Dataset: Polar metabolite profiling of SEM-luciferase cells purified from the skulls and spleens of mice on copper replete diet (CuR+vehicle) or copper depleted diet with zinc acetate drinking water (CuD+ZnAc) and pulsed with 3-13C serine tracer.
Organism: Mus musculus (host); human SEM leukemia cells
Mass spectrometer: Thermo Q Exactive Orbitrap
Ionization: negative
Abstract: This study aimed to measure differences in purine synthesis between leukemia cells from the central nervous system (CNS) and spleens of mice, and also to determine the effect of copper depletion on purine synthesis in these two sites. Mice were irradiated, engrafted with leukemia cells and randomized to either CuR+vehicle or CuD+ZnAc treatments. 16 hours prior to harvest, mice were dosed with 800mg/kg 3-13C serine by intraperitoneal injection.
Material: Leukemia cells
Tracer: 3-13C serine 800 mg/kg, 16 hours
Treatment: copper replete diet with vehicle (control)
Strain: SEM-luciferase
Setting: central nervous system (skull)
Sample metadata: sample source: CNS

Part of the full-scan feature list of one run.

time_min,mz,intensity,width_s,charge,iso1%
7.83,263.042,7.0e5,23,-,-
7.83,354.058,6.7e5,17,-,-
7.83,335.027,5.5e5,8,-,-
7.83,153.020,5.1e5,24,-,-
7.83,367.070,5.0e5,10,-,-
7.83,272.945,3.1e5,7,-,-
7.85,563.951,1.9e6,14,1,32
7.85,578.950,7.1e5,16,-,-
7.85,468.106,6.5e5,11,-,-
7.85,270.947,3.6e5,10,-,-
7.85,130.958,3.1e5,7,-,-
7.85,82.770,2.6e5,11,-,-
7.86,432.130,2.7e6,16,1,17
7.86,308.068,1.0e6,15,-,-
7.86,422.041,6.6e5,7,-,-
7.86,137.025,6.5e5,17,-,-
7.86,316.992,5.9e5,11,-,-
7.86,394.993,4.6e5,11,-,-
7.86,472.065,4.3e5,10,-,-
7.86,167.035,3.1e5,7,-,-
7.88,334.077,3.3e6,30,-,-
7.88,364.058,1.2e6,21,-,-
7.88,88.004,1.2e6,25,-,-
7.88,397.966,1.0e6,29,-,-
7.88,383.065,9.1e5,16,-,-
7.88,199.805,8.5e5,23,-,-
7.88,213.006,8.4e5,18,-,-
7.88,448.125,8.4e5,10,-,-
7.88,513.096,6.9e5,7,-,-
7.88,139.023,6.6e5,17,-,-
7.88,367.071,4.1e5,8,-,-
7.90,339.059,3.8e6,27,1,14
7.90,318.097,2.2e6,15,-,-
7.90,197.809,1.9e6,23,-,-
7.90,663.155,1.4e6,13,1,39
7.90,218.031,1.4e6,24,-,-
7.90,430.010,1.4e6,11,1,34
7.90,223.000,1.0e6,11,-,-
7.90,331.556,8.7e5,14,-,-
7.90,100.004,6.9e5,13,-,-
7.90,281.471,6.1e5,16,-,-
7.90,151.004,5.4e5,13,-,-
7.90,116.036,5.2e5,19,-,-
7.90,410.092,4.7e5,11,-,-
7.90,135.971,4.3e5,8,-,-
7.90,265.149,4.2e5,13,-,-
7.90,363.056,4.2e5,14,-,-
7.92,291.970,3.5e6,10,1,11
7.92,249.026,3.4e6,55,-,-
7.92,138.015,2.6e6,11,-,-
7.92,137.007,2.1e6,10,-,-
7.92,448.021,1.6e6,10,-,-
7.92,92.048,5.8e5,7,-,-
7.92,122.025,5.6e5,18,-,-
7.94,512.993,1.0e6,7,-,-
7.94,121.030,8.6e5,16,-,-
7.94,197.022,8.6e5,14,-,-
7.94,506.098,7.9e5,18,-,-
7.94,295.886,5.6e5,16,-,-
7.94,110.025,4.2e5,17,-,-
7.94,685.138,3.9e5,7,-,-
7.94,181.992,3.8e5,8,-,-
7.96,171.007,2.5e6,16,-,-
7.96,333.078,2.4e6,25,-,-
7.96,232.984,2.1e6,17,-,-
7.96,121.012,1.6e6,10,-,-
7.96,383.987,1.1e6,11,-,-
7.96,167.005,8.9e5,10,-,-
7.96,277.975,5.9e5,9,-,-
7.96,254.079,5.4e5,14,-,-
7.96,185.987,5.0e5,17,-,-
7.96,419.066,4.9e5,9,-,-
7.96,449.076,4.6e5,10,-,-
7.96,213.999,4.5e5,8,-,-
7.96,193.036,4.4e5,14,-,-
7.96,439.092,4.4e5,11,-,-
7.96,229.959,4.1e5,6,-,-
7.96,727.049,3.7e5,7,-,-
7.96,109.030,2.7e5,13,-,-
7.98,512.105,6.3e5,6,-,-
7.98,603.057,6.2e5,6,-,-
7.98,700.122,4.9e5,6,-,-
7.98,210.034,2.8e5,7,-,-
8.00,435.080,2.9e6,16,1,26
8.00,538.084,2.5e6,9,-,-
8.00,404.016,1.4e6,8,-,-
8.00,165.002,1.3e6,11,-,-
8.00,335.063,1.3e6,13,-,-
8.00,166.055,8.1e5,14,-,-
8.00,461.076,7.9e5,14,-,-
8.00,603.161,7.7e5,8,-,-
8.00,556.096,5.2e5,5,-,-
8.00,492.079,4.7e5,6,-,-
8.00,441.090,4.0e5,9,-,-
8.02,693.124,3.0e6,8,1,41
8.02,350.976,9.9e5,8,-,-
8.02,122.991,9.3e5,15,-,-
8.02,266.061,5.8e5,14,-,-
8.02,289.030,5.1e5,13,-,-
8.02,78.959,4.5e5,6,-,-
